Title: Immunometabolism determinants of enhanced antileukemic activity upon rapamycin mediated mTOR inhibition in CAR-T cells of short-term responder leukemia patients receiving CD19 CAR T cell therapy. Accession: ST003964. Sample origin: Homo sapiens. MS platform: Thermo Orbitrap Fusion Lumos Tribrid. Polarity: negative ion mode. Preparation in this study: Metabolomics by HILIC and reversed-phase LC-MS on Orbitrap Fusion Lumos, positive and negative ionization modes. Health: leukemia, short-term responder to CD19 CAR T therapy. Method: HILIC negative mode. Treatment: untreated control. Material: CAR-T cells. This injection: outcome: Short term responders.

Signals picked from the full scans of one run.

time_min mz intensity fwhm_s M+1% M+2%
11.15 72.993 1.7e5 3 - -
11.16 112.923 1.3e5 85 - -
11.16 197.963 6.1e4 29 - -
11.18 92.928 3.7e5 3 - -
11.18 94.925 2.6e5 3 - -
11.19 117.019 1.7e5 8 - -
11.19 280.979 9.5e4 3 - -
11.19 121.944 9.5e4 3 - -
11.19 213.017 6.6e4 13 - -
11.19 444.985 4.9e4 4 - -
11.19 183.006 4.2e4 3 - -
11.21 122.976 3.7e5 10 - -
11.21 200.986 7.7e4 7 19 -
11.21 157.971 6.4e4 25 - -
11.21 522.953 6.3e4 19 - -
11.22 98.972 3.3e5 4 - -
11.23 94.981 2.2e5 7 - -
11.23 72.993 1.5e5 7 - -
11.23 141.010 1.5e5 11 - -
11.24 96.976 3.8e5 5 - -
11.24 116.929 2.6e5 10 - -
11.24 141.011 1.3e5 13 - -
11.24 440.949 1.2e5 30 - -
11.27 220.076 2.2e5 4 - -
11.28 141.023 1.3e5 9 - -
11.28 362.982 8.7e4 5 - -
11.28 293.029 7.0e4 8 - -
11.29 116.973 4.6e5 8 - -
11.29 119.947 2.4e5 7 - -
11.29 92.928 2.4e5 3 - -
11.29 94.925 1.7e5 3 - -
11.29 118.970 1.6e5 7 - -
11.29 130.957 4.4e4 8 - -
11.31 130.051 6.9e4 15 - -
11.31 170.043 5.9e4 6 - -
11.31 96.976 3.9e5 6 - -
11.31 98.972 3.7e5 5 - -
11.33 88.040 2.8e5 4 - -
11.33 212.065 2.7e5 4 - -
11.33 130.062 1.1e5 4 - -
11.33 294.068 7.4e4 4 - -
11.33 376.071 6.1e4 4 - -
11.34 123.902 1.6e5 71 - -
11.34 188.021 5.9e4 3 - -
11.36 98.972 4.2e5 3 - -
11.37 122.976 3.5e5 5 - -
11.37 251.071 7.5e4 39 - -
11.37 300.122 5.0e4 4 - -
11.39 92.928 2.7e5 2 - -
11.39 94.925 1.8e5 2 - -
11.39 132.953 5.6e4 9 - -
11.40 98.972 4.1e5 5 - -
11.40 141.011 1.3e5 10 - -
11.41 96.976 4.1e5 5 - -
11.41 358.946 1.8e5 44 - -
11.41 418.967 5.6e4 44 - -
11.42 167.050 2.8e5 6 - -
11.43 141.023 1.4e5 10 - -
11.43 112.990 4.7e4 4 - -
11.44 116.929 3.1e5 10 - -
11.44 251.024 1.5e5 4 13 38
11.44 194.064 4.9e4 4 - -
11.45 278.043 3.2e5 5 6 4
11.45 367.031 1.8e5 4 14 25
11.45 357.072 1.7e5 4 10 -
11.45 409.120 7.8e4 3 - -
11.45 439.075 7.8e4 5 - -
11.46 94.981 2.4e5 9 - -
11.49 96.976 4.2e5 6 - -
11.50 92.928 1.5e5 2 - -
11.50 94.925 8.9e4 2 - -
11.51 94.981 2.2e5 7 - -
11.52 141.012 1.1e5 7 - -
11.53 93.009 1.1e5 4 - -
11.53 102.010 1.0e5 4 - -
11.53 139.897 8.3e4 12 - -
11.54 338.985 7.6e4 5 - -
11.54 247.022 6.6e4 5 - -
11.54 194.940 4.2e4 45 - -
11.55 141.023 1.1e5 12 - -
11.55 249.997 8.5e4 5 - -
11.56 92.928 3.8e5 2 - -
11.56 94.925 2.6e5 2 - -
11.56 222.978 5.8e4 3 - -
11.57 121.030 2.4e5 44 - -
11.58 276.943 1.4e5 38 - -
11.58 118.051 1.2e5 13 - -
11.58 236.953 1.2e5 46 - -
11.58 418.913 9.4e4 37 21 -
11.58 338.964 6.7e4 31 - -
11.58 358.892 5.9e4 41 - -
11.58 200.054 5.4e4 12 - -
11.58 170.043 5.4e4 3 - -
11.58 500.916 4.9e4 34 - -
11.58 88.040 4.6e4 5 - -
11.58 440.895 4.5e4 44 - -
11.58 223.039 4.4e4 34 - -
11.59 122.976 2.2e5 24 - -
11.59 114.920 4.5e4 7 - -
11.60 116.929 3.5e5 6 - -
11.60 213.017 1.2e5 9 - -
11.60 449.065 1.1e5 4 17 -
11.61 94.981 2.2e5 2 - -
11.61 173.034 2.0e5 4 11 -
11.61 231.028 5.7e4 6 - -
11.61 213.038 4.6e4 4 - -
11.61 327.046 4.4e4 4 - -
11.63 250.982 5.0e5 17 - -
11.63 328.959 1.7e5 16 14 43
11.63 132.953 6.3e4 5 - -
11.63 215.033 5.3e4 7 - -
11.63 175.001 5.3e4 7 - -
11.63 289.908 4.7e4 4 - -
11.64 288.909 3.1e5 6 - -
11.64 252.978 2.3e5 15 - -
11.64 92.928 1.8e5 2 - -
11.64 173.004 1.4e5 6 - -
11.64 94.925 1.2e5 2 - -
11.64 268.901 1.0e5 6 - -
11.64 130.957 6.9e4 3 - -
11.64 346.879 6.7e4 4 - -
11.64 270.898 5.2e4 5 - -
11.64 251.981 4.5e4 17 - -
11.65 94.981 2.4e5 3 - -
11.66 156.028 2.3e5 7 6 -
11.66 74.025 2.1e5 7 - -
11.66 320.034 4.8e4 5 - -
11.67 121.030 1.8e5 4 - -
11.69 253.086 2.0e5 4 10 -
11.69 335.090 5.5e4 4 - -
11.69 154.966 4.6e4 6 - -
11.69 145.014 4.5e4 5 - -
11.71 150.023 4.8e5 4 - -
11.71 323.035 2.1e5 4 11 9
11.71 301.053 1.7e5 4 - -
11.71 151.021 5.1e4 3 - -
11.71 150.525 4.1e4 4 - -
11.75 254.961 4.1e5 43 - -
11.75 396.931 1.1e5 28 - -
11.75 141.023 1.0e5 18 - -
11.75 311.902 5.5e4 23 - -
11.75 316.926 4.4e4 25 - -
11.76 314.928 3.1e5 28 - -
11.76 336.964 1.3e5 38 - -
11.76 334.939 1.3e5 28 25 20
11.76 336.910 1.2e5 28 - -
11.76 370.869 1.1e5 28 25 21
11.76 374.895 1.1e5 22 21 13
11.76 414.887 6.8e4 23 - -
11.76 278.998 6.7e4 47 - -
11.76 254.907 5.7e4 23 - -
11.76 282.958 5.1e4 41 - -
11.76 434.861 5.1e4 8 29 -
11.77 315.928 6.6e4 15 - -
11.77 381.009 5.0e4 47 - -
11.78 92.928 2.4e5 3 - -
11.78 94.925 1.8e5 2 - -
11.78 212.927 1.7e5 6 - -
11.78 287.912 1.2e5 7 - -
11.78 364.889 1.0e5 6 - -
11.78 290.905 5.9e4 6 - -
11.78 366.886 4.9e4 6 - -
11.79 94.981 2.4e5 9 - -
11.79 257.015 4.4e4 33 - -
11.79 280.997 4.3e4 29 - -
11.79 112.990 4.2e4 13 - -
11.80 141.011 6.9e4 5 - -
11.80 197.994 6.0e4 64 - -
11.81 140.987 4.6e4 67 - -
11.82 128.035 3.1e5 3 5 -
11.82 480.123 1.1e5 5 20 -
11.82 163.025 5.3e4 8 - -
11.82 99.009 5.2e4 36 - -
11.83 398.120 4.3e5 5 15 -
11.83 121.044 3.6e5 35 5 -
11.83 302.101 9.1e4 5 - -
11.83 573.220 5.2e4 4 - -
11.84 203.021 2.2e5 6 - -
11.84 230.039 1.7e5 6 - -
11.84 292.072 1.5e5 2 - -
11.84 354.073 7.6e4 5 - -
11.84 205.018 7.1e4 6 - -
11.84 109.041 5.1e4 13 - -
11.84 294.069 4.4e4 3 - -
11.85 402.165 4.2e5 4 12 -
11.85 128.035 3.5e5 5 5 -
11.85 131.035 2.1e5 11 - -
11.85 218.067 7.6e4 4 - -
11.85 361.074 7.5e4 5 - -
11.85 484.168 6.9e4 5 - -
11.85 101.072 5.6e4 5 - -
11.85 135.030 4.4e4 19 - -
11.86 104.035 1.3e5 2 - -
11.86 146.059 8.8e4 6 - -
11.86 141.011 5.8e4 9 - -
11.86 566.171 4.2e4 4 - -
11.86 94.981 2.3e5 8 - -
11.86 161.009 1.2e5 8 - -
11.87 146.065 5.7e5 4 - -
11.87 309.068 2.4e5 8 9 -
11.87 162.015 1.3e5 8 - -
11.87 397.004 1.2e5 5 17 -
11.87 391.071 9.6e4 8 - -
11.87 395.116 8.9e4 6 - -
11.87 145.067 6.9e4 6 - -
11.87 378.994 6.6e4 5 - -
11.87 303.051 6.2e4 8 - -
11.87 167.044 5.5e4 6 - -
11.87 74.036 4.1e4 9 - -
11.88 265.021 9.9e4 7 - -
11.88 164.039 4.9e4 12 - -
11.88 400.976 4.4e4 8 - -
11.89 272.086 2.7e5 5 10 -
11.90 279.997 4.3e4 11 - -
11.91 278.000 2.8e5 11 - -
11.91 145.070 4.5e4 8 - -
11.92 325.125 2.3e5 4 11 -
11.93 72.993 2.4e5 39 - -
11.94 284.099 4.0e5 4 10 -
11.94 161.046 3.1e5 4 6 -
11.94 74.025 2.3e5 6 - -
11.94 242.052 1.7e5 4 - -
11.94 225.062 1.0e5 4 - -
11.94 222.062 9.2e4 3 - -
11.94 358.946 8.5e4 29 20 -
11.94 99.009 7.8e4 9 - -
11.94 141.023 7.1e4 30 - -
11.94 125.024 5.6e4 4 - -
11.95 87.009 3.3e5 47 - -
11.95 186.038 2.4e5 7 - -
11.95 121.030 1.9e5 23 - -
11.95 174.041 1.4e5 4 - -
11.95 336.910 8.4e4 29 - -
11.95 231.060 5.9e4 7 - -
11.95 221.012 4.9e4 4 - -
11.95 268.042 4.4e4 7 - -
11.95 209.060 1.5e5 4 - -
11.95 335.090 1.0e5 4 - -
11.96 141.010 6.0e4 11 - -
11.96 76.970 5.4e4 81 - -
11.97 311.110 6.5e4 4 - -
11.98 113.036 3.2e5 3 - -
11.99 258.071 1.5e5 5 - -
11.99 299.097 7.5e4 5 - -
12.00 295.052 9.4e4 11 - -
12.00 189.005 7.2e4 11 - -
12.00 355.978 6.5e4 14 - -
12.00 251.005 5.6e4 11 - -
12.01 213.049 5.3e5 10 - -
12.01 285.082 2.7e5 8 11 -
12.01 216.024 7.3e4 9 - -
12.01 280.104 6.2e4 4 - -
12.02 113.036 3.6e5 8 - -
12.04 296.052 4.2e5 4 7 -
12.04 156.997 2.6e5 80 - -
12.04 305.012 2.4e5 8 10 13
12.04 114.020 1.9e5 11 - -
12.04 368.084 1.3e5 4 - -
12.04 195.051 1.1e5 36 - -
12.04 378.055 9.9e4 4 - -
12.04 388.014 9.0e4 4 - -
12.04 182.022 7.5e4 6 - -
12.04 95.025 6.1e4 15 - -
12.04 262.990 4.9e4 25 - -
12.04 334.008 4.5e4 4 - -
12.04 451.087 4.4e4 3 - -
12.04 94.981 2.4e5 9 - -
12.04 200.033 7.1e4 6 - -
12.04 382.989 5.1e4 9 - -
12.06 167.997 4.8e4 5 - -
12.07 147.030 2.6e5 16 - -
12.07 198.990 8.4e4 80 - -
12.07 131.083 6.9e4 6 - -
12.08 174.088 7.8e4 5 - -
12.09 258.957 8.9e4 31 - -
12.09 294.888 6.8e4 23 - -
12.09 338.964 5.4e4 29 - -
12.09 272.883 4.7e4 30 - -
12.11 96.976 4.5e5 42 - -
12.12 484.154 1.4e5 5 - -
12.12 336.964 9.1e4 29 13 -
12.12 165.041 8.2e4 36 - -
12.12 506.136 7.2e4 5 - -
12.12 290.905 4.2e4 23 - -
12.13 256.961 4.9e5 31 - -
12.13 85.004 4.8e5 50 - -
12.13 234.921 3.2e5 25 - -
12.13 115.004 3.0e5 5 5 -
12.13 93.009 1.4e5 2 - -
12.13 374.895 1.1e5 29 - -
12.13 237.950 8.8e4 30 - -
12.13 312.899 7.0e4 25 - -
12.13 288.969 7.0e4 4 - -
12.13 197.007 5.6e4 4 - -
12.13 414.887 5.2e4 28 - -
12.13 217.960 5.2e4 23 - -
12.13 418.913 5.1e4 28 - -
12.13 316.926 5.1e4 29 - -
12.14 310.902 3.7e5 25 - -
12.14 314.928 2.8e5 29 - -
12.14 334.939 1.4e5 25 23 -
12.14 396.931 8.8e4 29 - -
12.14 381.009 5.2e4 29 - -
12.14 288.947 4.6e4 30 - -
12.14 293.946 4.4e4 24 - -
12.14 176.949 9.5e4 65 - -
12.14 158.993 5.5e4 31 - -
12.15 315.927 6.9e4 29 - -
12.15 316.980 6.9e4 31 - -
12.16 174.954 4.5e5 53 - -
12.16 233.924 2.8e5 26 - -
12.16 257.961 6.8e4 29 - -
12.16 141.010 5.3e4 9 - -
12.16 235.979 4.4e4 44 - -
12.17 96.970 4.6e5 17 - -
12.17 178.984 4.6e4 80 - -
12.18 98.972 5.4e5 55 - -
12.18 119.017 5.0e5 20 - -
12.18 116.929 4.6e5 39 - -
12.18 239.945 4.1e4 25 - -
12.19 101.024 2.8e5 25 - -
12.20 236.971 2.3e5 47 - -
12.20 450.041 1.3e5 9 - -
12.20 368.038 1.2e5 9 18 -
12.20 532.044 8.0e4 9 - -
12.20 290.942 4.2e4 24 - -
12.21 510.062 1.1e5 9 18 -
12.21 466.015 6.8e4 9 - -
12.21 331.072 4.1e4 11 - -
12.22 253.010 6.4e4 9 - -
12.23 121.030 2.0e5 16 - -
12.24 171.006 3.3e5 9 - -
12.24 94.981 2.5e5 11 - -
12.24 233.979 5.7e4 26 - -
12.25 166.984 8.5e4 28 - -
12.26 293.176 2.5e5 99 - -
12.26 131.035 2.5e5 25 7 -
12.26 293.891 9.6e4 25 - -
12.26 311.902 8.0e4 24 - -
12.26 99.009 6.4e4 24 - -
12.26 117.929 6.0e4 64 - -
12.26 297.153 4.4e4 32 - -
12.27 154.947 5.5e5 48 - -
12.27 75.009 3.5e5 83 - -
12.27 134.865 1.2e5 87 - -
12.27 155.947 5.8e4 30 - -
12.27 136.991 5.1e4 82 - -
12.27 214.969 4.8e4 25 - -
12.27 127.040 4.6e4 69 - -
12.28 116.929 4.9e5 6 - -
12.28 292.892 4.7e5 25 - -
12.28 292.946 2.5e5 25 - -
12.28 115.040 2.1e5 70 - -
12.28 201.026 1.6e5 44 22 -
12.28 370.869 1.5e5 25 24 20
12.28 134.047 5.8e4 13 - -
12.28 246.958 4.7e4 24 - -
12.29 288.909 3.1e5 23 - -
12.29 209.934 1.5e5 16 - -
12.29 194.906 1.4e5 56 - -
12.29 313.931 1.4e5 24 - -
12.29 299.006 1.3e5 30 11 -
12.29 287.912 1.0e5 17 - -
12.29 268.901 9.0e4 24 - -
12.29 364.889 7.0e4 24 26 60
12.29 211.931 6.4e4 19 - -
12.29 282.958 5.7e4 20 - -
12.29 309.171 5.5e4 71 - -
12.29 156.001 5.3e4 89 - -
12.29 141.011 5.0e4 15 - -
12.29 299.030 4.9e4 20 - -
12.29 346.879 4.3e4 24 - -
12.29 220.971 4.2e4 10 - -
12.30 235.954 2.4e5 30 - -
12.30 427.014 1.5e5 6 10 -
12.30 159.066 6.5e4 44 - -
12.31 232.979 4.3e5 25 - -
12.31 173.957 3.2e5 44 - -
12.31 345.011 2.3e5 6 13 -
12.31 133.014 1.9e5 34 - -
12.31 218.006 7.1e4 42 - -
12.31 118.023 5.8e4 22 - -
12.31 113.024 4.9e4 8 - -
12.31 175.036 4.7e4 3 - -
12.31 288.899 4.2e4 24 - -
12.32 119.017 4.9e5 5 - -
12.32 405.032 8.0e4 6 - -
12.32 263.940 6.4e4 24 - -
12.32 294.942 4.7e4 24 - -
12.32 268.942 4.6e4 19 - -
12.32 96.976 4.5e5 6 - -
12.32 221.071 2.2e5 4 - -
12.32 193.035 9.4e4 6 - -
12.32 136.863 5.0e4 78 - -
12.32 295.005 4.8e4 17 - -
12.32 219.563 4.3e4 4 - -
12.32 210.969 4.1e4 66 - -
12.33 265.098 2.0e5 4 - -
12.33 132.868 1.9e5 83 - -
12.33 87.045 5.5e4 53 - -
